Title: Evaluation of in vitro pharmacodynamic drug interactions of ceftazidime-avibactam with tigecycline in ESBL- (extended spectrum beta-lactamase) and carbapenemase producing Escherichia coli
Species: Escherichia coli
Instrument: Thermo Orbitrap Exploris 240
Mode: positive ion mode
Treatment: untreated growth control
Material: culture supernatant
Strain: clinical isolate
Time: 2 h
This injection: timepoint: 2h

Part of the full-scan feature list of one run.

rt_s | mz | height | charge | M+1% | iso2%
367 | 330.2020 | 4.3e6 | 1 | 20 | -
367 | 102.0548 | 4.2e6 | - | - | -
367 | 151.0575 | 2.8e6 | - | - | -
367 | 138.0484 | 1.6e6 | - | - | -
367 | 151.0552 | 1.5e6 | - | - | -
367 | 667.3769 | 1.4e6 | 1 | 32 | -
367 | 87.0261 | 1.1e6 | - | - | -
367 | 527.1931 | 7.5e5 | - | - | -
368 | 308.1578 | 6.8e6 | 1 | 12 | -
368 | 287.1732 | 3.5e6 | - | - | -
368 | 593.3260 | 2.8e6 | 1 | 33 | -
368 | 211.1440 | 2.6e6 | 1 | 15 | -
368 | 150.0624 | 2.2e6 | - | - | -
368 | 183.1490 | 2.0e6 | - | - | -
368 | 251.1137 | 1.6e6 | 1 | 22 | -
368 | 320.1966 | 1.3e6 | - | - | -
368 | 245.1494 | 1.2e6 | - | - | -
368 | 519.2552 | 1.0e6 | 1 | 31 | -
368 | 302.2071 | 9.0e5 | - | - | -
368 | 609.2994 | 8.9e5 | - | - | -
368 | 615.3701 | 8.5e5 | - | - | -
368 | 663.3702 | 8.4e5 | 1 | 62 | -
368 | 505.2763 | 8.2e5 | - | - | -
368 | 71.5445 | 7.6e5 | - | - | -
368 | 481.2054 | 7.4e5 | 1 | 28 | -
368 | 570.3236 | 6.0e5 | - | - | -
369 | 491.2501 | 3.0e6 | 1 | 31 | -
369 | 470.2968 | 3.0e6 | 1 | 25 | -
369 | 645.3808 | 1.9e6 | 1 | 43 | -
369 | 511.3233 | 1.7e6 | 1 | 27 | -
369 | 152.0624 | 1.3e6 | - | - | -
369 | 197.1282 | 1.2e6 | - | - | -
369 | 226.0821 | 8.6e5 | - | - | -
369 | 601.3545 | 5.9e5 | - | - | -
370 | 348.2027 | 7.6e6 | 1 | 22 | -
370 | 352.1866 | 1.7e6 | 1 | 13 | -
370 | 403.2548 | 6.4e5 | - | - | -
371 | 443.2496 | 5.1e6 | 1 | 21 | 4
371 | 556.3333 | 1.3e6 | 1 | 28 | -
371 | 74.0599 | 9.5e5 | - | - | -
371 | 659.3968 | 5.7e5 | - | - | -
372 | 400.2187 | 3.0e6 | 1 | 18 | -
372 | 490.2405 | 2.2e6 | - | - | -
372 | 200.1028 | 1.3e6 | - | - | -
372 | 313.1213 | 1.1e6 | - | - | -
372 | 185.1283 | 1.0e6 | - | - | -
372 | 465.2316 | 9.8e5 | - | - | -
373 | 457.2653 | 2.3e6 | 1 | 26 | -
374 | 157.1334 | 2.7e6 | 1 | 11 | -
374 | 60.0555 | 2.2e6 | - | - | -
374 | 588.3595 | 1.2e6 | 1 | 42 | -
374 | 555.2442 | 1.2e6 | 1 | 37 | -
374 | 733.4328 | 1.1e6 | 1 | 39 | -
374 | 369.2493 | 8.0e5 | 1 | 25 | -
374 | 204.1361 | 6.9e5 | - | - | -
374 | 511.2189 | 5.9e5 | 1 | 47 | -
375 | 209.1283 | 2.5e6 | 1 | 13 | -
375 | 203.1327 | 8.8e5 | - | - | -
375 | 599.3752 | 8.4e5 | - | - | -
375 | 396.2104 | 7.6e5 | - | - | -
375 | 412.1837 | 6.6e5 | - | - | -
376 | 90.0548 | 1.9e6 | - | - | -
376 | 683.3711 | 9.6e5 | - | - | -
377 | 585.3597 | 2.9e6 | 1 | 32 | -
377 | 473.2824 | 9.4e5 | - | - | -
377 | 508.2872 | 7.6e5 | - | - | -
377 | 227.1519 | 7.0e5 | - | - | -
377 | 123.0843 | 7.0e5 | - | - | -
378 | 74.0599 | 1.1e6 | - | - | -
378 | 674.3860 | 6.3e5 | - | - | -
378 | 399.2236 | 6.2e5 | - | - | -
378 | 449.2391 | 6.4e6 | 1 | 25 | -
378 | 414.2344 | 4.3e6 | 1 | 20 | -
378 | 419.2609 | 1.4e6 | 1 | 23 | -
378 | 456.2085 | 1.0e6 | - | - | -
378 | 436.2163 | 9.5e5 | - | - | -
378 | 452.1902 | 9.2e5 | 1 | 16 | -
379 | 429.2704 | 1.4e6 | 1 | 19 | -
379 | 487.1948 | 1.2e6 | 1 | 21 | -
379 | 215.1455 | 1.1e6 | - | - | -
379 | 431.2496 | 9.3e5 | - | - | -
379 | 217.1459 | 7.6e5 | - | - | -
380 | 145.1082 | 5.3e6 | 1 | 6 | -
380 | 226.1298 | 4.3e6 | 1 | 10 | -
380 | 441.2340 | 3.2e6 | - | - | -
380 | 215.1321 | 1.4e6 | - | - | -
380 | 471.2209 | 1.2e6 | 1 | 24 | -
380 | 462.2342 | 1.2e6 | 1 | 26 | -
380 | 217.1427 | 9.6e5 | - | - | -
380 | 360.1961 | 8.1e5 | - | - | -
381 | 120.0806 | 5.3e6 | - | - | -
381 | 320.1714 | 5.1e6 | 1 | 18 | -
381 | 243.1337 | 3.4e6 | 1 | 13 | 5
381 | 130.0497 | 2.6e6 | - | - | -
381 | 172.0967 | 1.9e6 | - | - | -
381 | 90.0548 | 1.6e6 | - | - | -
381 | 191.1178 | 9.8e5 | - | - | -
381 | 472.2761 | 9.6e5 | - | - | -
381 | 238.1202 | 6.0e5 | - | - | -
382 | 491.2498 | 4.2e6 | 1 | 27 | -
